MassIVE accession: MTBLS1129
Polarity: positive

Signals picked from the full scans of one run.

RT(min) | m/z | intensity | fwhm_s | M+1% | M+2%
3.42 | 511.325 | 1.2e4 | 2 | 48 | -
3.42 | 513.805 | 6.2e3 | 2 | 48 | -
3.42 | 387.137 | 6.8e3 | 2 | - | -
3.42 | 388.192 | 6.2e3 | 2 | 41 | -
3.43 | 203.064 | 1.2e4 | 3 | - | -
3.44 | 805.186 | 6.1e3 | 2 | - | -
3.44 | 805.584 | 5.6e3 | 3 | - | -
3.44 | 805.790 | 5.1e3 | 2 | - | -
3.44 | 637.867 | 5.8e3 | 2 | - | -
3.44 | 842.602 | 4.7e3 | 2 | - | -
3.45 | 411.172 | 2.4e4 | 2 | 16 | 33
3.45 | 533.341 | 1.3e4 | 2 | 51 | -
3.45 | 535.818 | 7.3e3 | 2 | 50 | -
3.45 | 433.151 | 5.4e3 | 2 | - | -
3.47 | 241.118 | 7.8e3 | 2 | - | -
3.47 | 329.187 | 1.0e4 | 2 | 19 | -
3.47 | 750.461 | 9.8e3 | 2 | 33 | -
3.48 | 555.353 | 1.4e4 | 2 | 57 | -
3.48 | 834.996 | 8.2e3 | 3 | - | -
3.48 | 557.828 | 7.1e3 | 2 | 53 | -
3.48 | 229.139 | 5.1e3 | 6 | - | -
3.48 | 573.279 | 4.8e3 | 2 | 69 | -
3.48 | 772.445 | 4.7e3 | 3 | - | -
3.48 | 304.248 | 8.6e3 | 2 | - | -
3.48 | 775.506 | 8.4e3 | 2 | - | -
3.48 | 272.936 | 7.5e3 | 2 | - | -
3.48 | 835.148 | 6.4e3 | 3 | - | -
3.48 | 732.446 | 5.5e3 | 2 | 32 | -
3.48 | 724.004 | 5.3e3 | 3 | - | -
3.50 | 577.367 | 1.4e4 | 2 | 56 | -
3.50 | 331.208 | 9.1e3 | 4 | - | -
3.50 | 579.842 | 6.7e3 | 2 | 62 | -
3.52 | 298.043 | 5.2e4 | 1 | - | -
3.52 | 316.056 | 1.8e4 | 1 | - | -
3.52 | 198.941 | 1.7e4 | 2 | - | -
3.52 | 188.919 | 1.3e4 | 1 | - | -
3.52 | 231.911 | 1.0e4 | 4 | - | -
3.52 | 151.035 | 9.7e3 | 6 | - | -
3.52 | 273.955 | 6.9e3 | 26 | - | -
3.52 | 280.097 | 6.7e3 | 1 | - | -
3.52 | 239.966 | 6.8e3 | 17 | - | -
3.53 | 599.379 | 1.4e4 | 2 | 58 | -
3.53 | 601.860 | 7.1e3 | 2 | - | -
3.54 | 193.130 | 6.4e3 | 2 | - | -
3.55 | 712.049 | 2.1e4 | 2 | 116 | -
3.55 | 231.904 | 5.2e3 | 3 | - | -
3.55 | 678.769 | 1.4e4 | 2 | - | -
3.55 | 621.393 | 1.2e4 | 2 | 62 | -
3.55 | 231.907 | 5.8e3 | 4 | - | -
3.55 | 623.868 | 5.8e3 | 2 | 67 | -
3.56 | 678.575 | 1.6e4 | 3 | - | -
3.56 | 678.976 | 9.5e3 | 2 | - | -
3.56 | 678.373 | 8.3e3 | 2 | - | -
3.56 | 679.176 | 5.2e3 | 2 | - | -
3.56 | 847.957 | 1.0e4 | 3 | 66 | -
3.56 | 648.769 | 6.9e3 | 2 | 67 | -
3.56 | 847.711 | 6.7e3 | 2 | 138 | -
3.56 | 686.360 | 4.7e3 | 3 | - | -
3.57 | 779.735 | 9.2e3 | 2 | 78 | -
3.57 | 359.142 | 2.8e4 | 2 | 20 | -
3.57 | 643.406 | 1.1e4 | 2 | 64 | -
3.58 | 645.878 | 5.3e3 | 2 | 64 | -
3.60 | 373.157 | 3.7e4 | 2 | 19 | 5
3.60 | 695.881 | 4.4e4 | 2 | 67 | -
3.60 | 476.908 | 2.4e4 | 2 | 72 | -
3.60 | 706.871 | 1.9e4 | 2 | 74 | -
3.60 | 714.856 | 1.8e4 | 2 | 72 | -
3.60 | 291.206 | 1.3e4 | 2 | - | -
3.60 | 613.343 | 1.3e4 | 2 | 61 | -
3.60 | 665.418 | 1.1e4 | 2 | 64 | -
3.60 | 231.910 | 5.9e3 | 2 | - | -
3.60 | 667.894 | 5.4e3 | 2 | - | -
3.61 | 489.554 | 5.0e3 | 2 | 79 | -
3.62 | 118.065 | 9.1e3 | 80 | - | -
3.62 | 272.933 | 7.2e3 | 2 | - | -
3.62 | 742.439 | 5.1e3 | 5 | 44 | -
3.62 | 295.048 | 5.0e3 | 2 | - | -
3.62 | 430.331 | 1.5e4 | 2 | 28 | -
3.62 | 149.060 | 1.4e4 | 2 | 10 | -
3.62 | 720.451 | 1.4e4 | 4 | 33 | -
3.62 | 687.430 | 9.8e3 | 2 | 73 | -
3.62 | 199.131 | 6.3e3 | 1 | - | -
3.62 | 464.299 | 6.1e3 | 2 | 72 | -
3.62 | 689.910 | 5.6e3 | 2 | 53 | -
3.62 | 465.951 | 5.0e3 | 2 | - | -
3.63 | 576.375 | 6.4e3 | 4 | 32 | -
3.63 | 525.053 | 4.8e3 | 3 | - | -
3.63 | 646.578 | 3.5e4 | 2 | 46 | -
3.63 | 646.324 | 2.3e4 | 2 | 116 | -
3.63 | 656.062 | 5.8e3 | 3 | 54 | -
3.64 | 861.430 | 8.3e3 | 3 | 161 | -
3.64 | 709.447 | 9.9e3 | 2 | 67 | -
3.64 | 736.402 | 8.2e3 | 2 | 60 | -
3.64 | 480.626 | 6.7e3 | 2 | 70 | -
3.64 | 479.310 | 5.9e3 | 2 | - | -
3.64 | 736.148 | 5.7e3 | 2 | 136 | -
3.65 | 788.929 | 6.6e3 | 2 | 69 | -
3.65 | 789.182 | 6.6e3 | 2 | - | -
3.65 | 331.204 | 6.6e3 | 2 | - | -
3.65 | 218.151 | 5.3e3 | 26 | - | -
3.66 | 199.188 | 4.7e3 | 23 | - | -
3.66 | 731.456 | 9.9e3 | 2 | 36 | -
3.66 | 493.650 | 9.4e3 | 2 | 75 | -
3.66 | 495.301 | 8.4e3 | 2 | 76 | -
3.67 | 97.992 | 4.3e4 | 125 | - | -
3.67 | 237.002 | 5.3e3 | 2 | - | -
3.68 | 737.403 | 1.5e4 | 3 | - | -
3.68 | 508.326 | 1.1e4 | 2 | 76 | -
3.68 | 884.477 | 1.1e4 | 3 | 26 | -
3.68 | 509.975 | 8.7e3 | 2 | 68 | -
3.68 | 502.653 | 5.1e3 | 2 | - | -
3.68 | 884.676 | 1.5e4 | 2 | - | -
3.68 | 884.881 | 1.2e4 | 2 | - | -
3.68 | 737.236 | 1.1e4 | 3 | 122 | -
3.68 | 558.362 | 8.5e3 | 2 | 29 | -
3.68 | 737.737 | 8.1e3 | 2 | - | -
3.68 | 753.469 | 8.0e3 | 2 | 80 | -
3.68 | 885.081 | 7.6e3 | 2 | - | -
3.68 | 711.397 | 6.5e3 | 2 | 85 | -
3.68 | 82.014 | 5.7e3 | 126 | - | -
3.68 | 737.066 | 5.3e3 | 3 | 52 | -
3.69 | 775.479 | 7.2e3 | 2 | 74 | -
3.70 | 523.002 | 1.3e4 | 2 | 71 | -
3.70 | 524.651 | 1.0e4 | 2 | 76 | -
3.71 | 272.936 | 7.9e3 | 2 | - | -
3.71 | 593.330 | 6.2e3 | 2 | - | -
3.72 | 537.677 | 1.4e4 | 2 | 84 | -
3.72 | 539.326 | 1.1e4 | 2 | 78 | -
3.72 | 279.092 | 8.2e3 | 41 | - | -
3.72 | 797.496 | 6.6e3 | 3 | 78 | -
3.72 | 258.186 | 5.6e3 | 2 | - | -
3.72 | 184.003 | 1.3e4 | 124 | - | -
3.73 | 595.348 | 8.4e3 | 2 | - | -
3.73 | 591.317 | 7.7e3 | 2 | 34 | -
3.73 | 239.966 | 7.5e3 | 25 | 22 | -
3.73 | 177.953 | 5.2e3 | 35 | - | -
3.74 | 272.200 | 1.8e4 | 2 | - | -
3.74 | 552.349 | 1.4e4 | 2 | 89 | -
3.74 | 554.003 | 1.1e4 | 2 | 82 | -
3.74 | 337.227 | 9.3e3 | 2 | - | -
3.75 | 156.041 | 9.2e3 | 129 | - | -
3.75 | 142.976 | 3.2e4 | 103 | - | -
3.75 | 567.029 | 1.5e4 | 2 | 87 | -
3.75 | 568.679 | 1.2e4 | 2 | 77 | -
3.75 | 841.522 | 6.0e3 | 2 | 85 | -
3.76 | 326.086 | 1.1e4 | 2 | - | -
3.76 | 124.086 | 5.9e3 | 53 | - | -
3.76 | 272.933 | 7.5e3 | 7 | - | -
3.77 | 581.702 | 1.5e4 | 2 | 95 | -
3.77 | 583.352 | 1.1e4 | 2 | 91 | -
3.77 | 158.961 | 7.2e3 | 127 | - | -
3.77 | 585.011 | 4.7e3 | 3 | 67 | -
3.77 | 773.161 | 5.1e3 | 2 | - | -
3.78 | 761.913 | 3.6e4 | 2 | - | -
3.78 | 914.091 | 3.5e4 | 2 | - | -
3.78 | 914.294 | 2.9e4 | 2 | - | -
3.78 | 761.744 | 2.6e4 | 2 | 126 | -
3.78 | 913.892 | 2.5e4 | 2 | 22 | -
3.78 | 914.496 | 1.9e4 | 3 | - | -
3.78 | 761.585 | 1.5e4 | 3 | 48 | -
3.78 | 914.693 | 1.1e4 | 2 | - | -
3.78 | 913.693 | 9.1e3 | 2 | - | -
3.78 | 598.032 | 8.9e3 | 2 | 84 | -
3.78 | 768.239 | 8.5e3 | 2 | - | -
3.78 | 768.069 | 6.4e3 | 2 | 117 | -
3.78 | 768.569 | 5.3e3 | 3 | - | -
3.78 | 762.250 | 2.2e4 | 2 | - | -
3.78 | 342.263 | 1.8e4 | 2 | 20 | -
3.78 | 596.711 | 1.3e4 | 2 | - | -
3.78 | 921.683 | 6.8e3 | 2 | - | -
3.78 | 597.048 | 6.2e3 | 2 | - | -
3.78 | 921.884 | 5.9e3 | 3 | - | -
3.78 | 921.481 | 5.9e3 | 2 | - | -
3.78 | 768.576 | 5.2e3 | 3 | - | -
3.79 | 385.147 | 1.9e4 | 2 | 15 | -
3.80 | 611.056 | 1.3e4 | 2 | 98 | -
3.80 | 612.705 | 9.6e3 | 2 | 95 | -
3.81 | 625.732 | 1.4e4 | 2 | 73 | -
3.81 | 627.381 | 9.0e3 | 2 | 89 | -
3.82 | 197.172 | 1.1e4 | 208 | - | -
3.82 | 204.174 | 5.2e3 | 2 | - | -
3.82 | 720.453 | 2.2e4 | 2 | 38 | -
3.82 | 742.432 | 2.1e4 | 2 | 34 | -
3.82 | 81.521 | 1.2e4 | 96 | - | -
3.83 | 640.406 | 1.3e4 | 2 | 74 | -
3.83 | 642.053 | 8.3e3 | 2 | 91 | -
3.83 | 844.051 | 5.8e3 | 2 | - | -
3.83 | 486.048 | 5.0e3 | 2 | 50 | -
3.83 | 486.301 | 4.9e3 | 2 | - | -
3.83 | 844.251 | 6.7e3 | 2 | - | -
3.83 | 676.799 | 6.2e3 | 2 | - | -
3.83 | 215.093 | 5.0e3 | 44 | - | -
3.83 | 844.457 | 5.0e3 | 3 | - | -
3.84 | 130.967 | 2.2e4 | 130 | - | -
3.84 | 497.057 | 6.3e3 | 2 | 57 | -
3.84 | 655.081 | 1.1e4 | 3 | 96 | -
3.84 | 656.734 | 7.8e3 | 2 | 84 | -
3.84 | 497.308 | 6.0e3 | 2 | - | -
3.84 | 495.822 | 4.9e3 | 2 | - | -
3.85 | 671.406 | 7.1e3 | 2 | 93 | -
3.85 | 508.314 | 6.6e3 | 2 | - | -
3.85 | 508.062 | 6.5e3 | 2 | - | -
3.85 | 507.076 | 5.2e3 | 2 | - | -
3.86 | 669.756 | 1.0e4 | 2 | 89 | -
3.86 | 272.936 | 7.4e3 | 8 | - | -
3.86 | 716.456 | 5.5e4 | 2 | 31 | 8
3.86 | 558.362 | 5.1e4 | 2 | 27 | -
3.86 | 522.341 | 2.2e4 | 2 | - | -
3.86 | 540.351 | 1.4e4 | 3 | - | -
3.86 | 734.960 | 1.4e4 | 2 | - | -
3.86 | 772.422 | 1.3e4 | 2 | 36 | -
3.86 | 698.446 | 1.0e4 | 2 | - | -
3.86 | 519.068 | 9.0e3 | 2 | 55 | -
3.86 | 576.616 | 8.4e3 | 2 | - | -
3.86 | 519.319 | 6.9e3 | 2 | - | -
3.86 | 756.730 | 6.6e3 | 2 | - | -
3.86 | 867.067 | 6.2e3 | 3 | - | -
3.86 | 866.865 | 5.7e3 | 2 | - | -
3.87 | 684.432 | 9.3e3 | 2 | 93 | -
3.87 | 518.083 | 7.3e3 | 2 | - | -
3.87 | 517.833 | 7.0e3 | 2 | 56 | -
3.87 | 686.081 | 6.9e3 | 2 | 104 | -
3.87 | 208.943 | 5.7e3 | 78 | - | -
3.88 | 699.443 | 1.1e4 | 2 | - | -
3.88 | 530.076 | 8.6e3 | 2 | 64 | -
3.88 | 530.326 | 8.5e3 | 2 | - | -
3.88 | 529.092 | 8.2e3 | 2 | - | -
3.88 | 528.840 | 7.2e3 | 2 | 73 | -
3.88 | 700.756 | 6.4e3 | 2 | 89 | -
3.88 | 748.445 | 9.9e3 | 6 | - | -
3.89 | 541.333 | 1.0e4 | 2 | - | -
3.89 | 541.084 | 9.7e3 | 2 | 71 | -
3.89 | 539.842 | 9.4e3 | 2 | - | -
3.89 | 540.097 | 8.9e3 | 2 | - | -
3.89 | 713.783 | 7.3e3 | 2 | 117 | -
3.89 | 542.326 | 5.2e3 | 2 | 60 | -
3.89 | 715.430 | 5.4e3 | 3 | 100 | -
3.89 | 542.580 | 4.9e3 | 1 | - | -
3.90 | 551.102 | 1.1e4 | 2 | - | -
3.90 | 552.089 | 1.1e4 | 2 | 66 | -
3.90 | 550.851 | 9.7e3 | 2 | 72 | -
3.90 | 552.339 | 1.2e4 | 2 | - | -
3.90 | 728.458 | 7.3e3 | 2 | 119 | -
3.90 | 786.601 | 6.1e3 | 9 | - | -
3.90 | 553.330 | 5.9e3 | 2 | - | -
3.91 | 563.097 | 1.3e4 | 2 | 58 | -
3.91 | 743.467 | 7.0e3 | 2 | - | -
3.91 | 231.907 | 6.2e3 | 7 | - | -
3.91 | 401.152 | 2.3e4 | 2 | 21 | -
3.91 | 563.348 | 1.3e4 | 2 | - | -
3.91 | 562.110 | 1.3e4 | 2 | - | -
3.91 | 561.859 | 1.0e4 | 2 | 78 | -
3.91 | 564.337 | 6.7e3 | 2 | 59 | -
3.91 | 744.785 | 5.3e3 | 2 | - | -
3.91 | 743.800 | 4.7e3 | 3 | - | -
3.92 | 572.863 | 1.4e4 | 2 | 64 | -
3.92 | 759.452 | 4.9e3 | 2 | 110 | -
3.93 | 574.353 | 1.6e4 | 2 | - | -
3.93 | 573.117 | 1.4e4 | 2 | - | -
3.93 | 574.104 | 1.3e4 | 2 | 74 | -
3.93 | 575.595 | 7.4e3 | 2 | - | -
3.93 | 757.808 | 6.2e3 | 2 | 126 | -
3.93 | 585.360 | 1.7e4 | 2 | - | -
3.93 | 772.478 | 7.3e3 | 2 | 125 | -
3.93 | 774.465 | 5.2e3 | 3 | - | -
3.93 | 908.734 | 5.2e3 | 2 | - | -
3.93 | 584.628 | 4.8e3 | 2 | - | -
3.94 | 584.122 | 1.8e4 | 2 | - | -
3.94 | 583.874 | 1.6e4 | 3 | 67 | -
3.94 | 585.112 | 1.5e4 | 2 | - | -
3.94 | 586.599 | 7.4e3 | 2 | - | -
3.94 | 586.857 | 4.9e3 | 1 | - | -
3.94 | 761.586 | 7.8e3 | 6 | - | -
3.94 | 787.157 | 6.7e3 | 2 | 132 | -
3.94 | 590.872 | 5.3e3 | 2 | - | -
3.95 | 595.128 | 1.8e4 | 2 | - | -
3.95 | 596.366 | 1.8e4 | 2 | - | -
3.95 | 596.117 | 1.6e4 | 2 | - | -
3.95 | 594.877 | 1.4e4 | 3 | 92 | -
3.95 | 597.611 | 8.1e3 | 2 | - | -
3.95 | 597.360 | 7.6e3 | 2 | - | -
3.95 | 787.834 | 6.2e3 | 2 | - | -
3.95 | 595.631 | 6.0e3 | 2 | - | -
3.95 | 596.871 | 5.5e3 | 1 | - | -
3.95 | 607.374 | 2.1e4 | 2 | - | -
3.95 | 606.636 | 7.3e3 | 2 | - | -
3.95 | 802.503 | 5.8e3 | 2 | - | -
3.95 | 607.873 | 5.4e3 | 2 | - | -
3.96 | 606.135 | 2.2e4 | 2 | - | -
3.96 | 607.124 | 1.7e4 | 2 | 73 | -
3.96 | 605.884 | 1.7e4 | 2 | 81 | -
3.96 | 608.617 | 9.8e3 | 2 | - | -
3.96 | 801.833 | 7.1e3 | 2 | - | -
3.96 | 399.769 | 6.8e3 | 22 | 49 | -
3.96 | 803.486 | 5.3e3 | 2 | 110 | -
3.96 | 617.142 | 2.8e4 | 2 | - | -
3.96 | 618.381 | 2.5e4 | 2 | - | -
3.96 | 618.129 | 1.8e4 | 2 | 78 | -
3.96 | 619.369 | 8.9e3 | 2 | 71 | -
3.96 | 817.174 | 6.6e3 | 3 | - | -
3.96 | 618.881 | 6.3e3 | 2 | - | -
3.96 | 612.883 | 6.2e3 | 2 | - | -
3.96 | 498.313 | 5.7e3 | 2 | - | -
3.97 | 616.891 | 1.9e4 | 2 | 79 | -
3.97 | 619.624 | 1.2e4 | 2 | - | -
3.97 | 816.837 | 9.5e3 | 2 | - | -
3.97 | 617.642 | 8.0e3 | 2 | - | -
3.97 | 816.515 | 7.7e3 | 3 | - | -
3.97 | 818.164 | 6.1e3 | 2 | - | -
3.97 | 499.104 | 5.2e3 | 1 | - | -
3.97 | 498.107 | 5.2e3 | 2 | - | -
3.97 | 628.150 | 3.2e4 | 2 | - | -
3.97 | 629.386 | 2.7e4 | 2 | - | -
3.97 | 627.896 | 2.2e4 | 2 | 84 | -
3.97 | 629.135 | 2.2e4 | 2 | 88 | -
3.97 | 760.582 | 1.8e4 | 19 | - | -
3.97 | 831.511 | 1.2e4 | 2 | - | -
3.97 | 628.651 | 1.0e4 | 2 | - | -
3.97 | 507.115 | 9.3e3 | 2 | - | -
3.97 | 506.913 | 9.1e3 | 2 | - | -
3.97 | 831.851 | 8.7e3 | 3 | - | -
3.97 | 623.892 | 7.4e3 | 2 | - | -
3.97 | 507.906 | 7.1e3 | 1 | - | -
3.97 | 832.823 | 6.8e3 | 3 | - | -
3.97 | 507.316 | 5.9e3 | 2 | - | -
3.97 | 625.128 | 4.8e3 | 2 | - | -
3.97 | 503.712 | 4.7e3 | 2 | - | -
3.97 | 503.509 | 4.7e3 | 2 | - | -
3.98 | 630.379 | 1.1e4 | 2 | 88 | -
3.98 | 890.710 | 8.4e3 | 3 | - | -
3.98 | 833.504 | 5.4e3 | 2 | - | -
3.98 | 639.154 | 3.4e4 | 2 | - | -
3.98 | 640.394 | 3.3e4 | 2 | - | -
3.98 | 638.904 | 2.7e4 | 2 | 82 | -
3.98 | 640.144 | 2.5e4 | 2 | 86 | -
3.98 | 641.639 | 1.5e4 | 2 | - | -
3.98 | 515.921 | 1.4e4 | 2 | - | -
3.98 | 515.721 | 1.3e4 | 2 | - | -
3.98 | 641.387 | 1.2e4 | 2 | - | -
3.98 | 630.635 | 1.2e4 | 3 | - | -
3.98 | 845.856 | 1.1e4 | 2 | 126 | -
3.98 | 639.659 | 1.1e4 | 1 | - | -
3.98 | 516.915 | 9.9e3 | 2 | - | -
3.98 | 841.286 | 9.6e3 | 2 | - | -
3.98 | 634.896 | 9.2e3 | 2 | - | -
3.98 | 640.894 | 9.1e3 | 2 | - | -
3.98 | 514.929 | 8.6e3 | 2 | - | -
3.98 | 516.122 | 8.5e3 | 2 | - | -
3.98 | 516.714 | 8.5e3 | 2 | - | -
3.98 | 847.513 | 7.6e3 | 2 | 131 | -
3.98 | 634.647 | 6.9e3 | 2 | 67 | -
3.98 | 517.116 | 6.7e3 | 1 | - | -
3.98 | 512.313 | 6.3e3 | 2 | - | -
3.98 | 514.729 | 6.2e3 | 2 | - | -
3.98 | 515.132 | 5.5e3 | 2 | - | -
3.98 | 946.373 | 5.3e3 | 3 | - | -
3.98 | 635.884 | 5.3e3 | 2 | - | -
3.99 | 524.526 | 1.9e4 | 2 | - | -
3.99 | 524.930 | 1.5e4 | 2 | - | -
3.99 | 841.510 | 7.1e3 | 2 | - | -
3.99 | 526.704 | 6.9e3 | 2 | - | -
3.99 | 520.131 | 5.8e3 | 2 | - | -
3.99 | 517.911 | 4.7e3 | 2 | - | -
3.99 | 651.399 | 3.9e4 | 2 | - | -
3.99 | 650.160 | 3.9e4 | 2 | - | -
3.99 | 651.148 | 3.0e4 | 2 | 86 | -
3.99 | 649.909 | 2.8e4 | 2 | 94 | -
3.99 | 524.724 | 2.2e4 | 2 | - | -
3.99 | 652.641 | 1.9e4 | 2 | - | -
3.99 | 523.738 | 1.5e4 | 2 | - | -
3.99 | 525.719 | 1.5e4 | 2 | - | -
3.99 | 650.664 | 1.4e4 | 2 | - | -
3.99 | 860.536 | 1.3e4 | 2 | 127 | -
3.99 | 525.520 | 1.2e4 | 2 | - | -
3.99 | 651.900 | 1.1e4 | 2 | - | -
3.99 | 525.918 | 1.1e4 | 2 | - | -
3.99 | 523.534 | 1.0e4 | 2 | - | -
3.99 | 862.185 | 1.0e4 | 2 | 117 | -
3.99 | 521.321 | 1.0e4 | 2 | - | -
3.99 | 645.903 | 1.0e4 | 2 | - | -
3.99 | 841.392 | 9.9e3 | 3 | - | -
3.99 | 523.937 | 9.2e3 | 2 | - | -
3.99 | 520.333 | 8.3e3 | 1 | - | -
3.99 | 521.120 | 8.0e3 | 2 | - | -
3.99 | 521.523 | 6.4e3 | 2 | - | -
3.99 | 647.143 | 6.2e3 | 1 | - | -
3.99 | 653.876 | 5.7e3 | 2 | - | -
4.00 | 661.169 | 4.9e4 | 2 | - | -
4.00 | 662.406 | 4.7e4 | 2 | - | -
4.00 | 662.157 | 3.5e4 | 2 | 88 | -
4.00 | 660.917 | 3.5e4 | 2 | 95 | -
4.00 | 532.543 | 2.3e4 | 2 | - | -
4.00 | 533.733 | 2.3e4 | 2 | - | -
4.00 | 661.671 | 1.8e4 | 2 | - | -
4.00 | 875.206 | 1.7e4 | 2 | 126 | -
4.00 | 532.344 | 1.6e4 | 2 | - | -
4.00 | 532.741 | 1.6e4 | 2 | - | -
4.00 | 534.727 | 1.4e4 | 2 | - | -
4.00 | 662.907 | 1.4e4 | 2 | - | -
4.00 | 656.909 | 1.3e4 | 2 | - | -
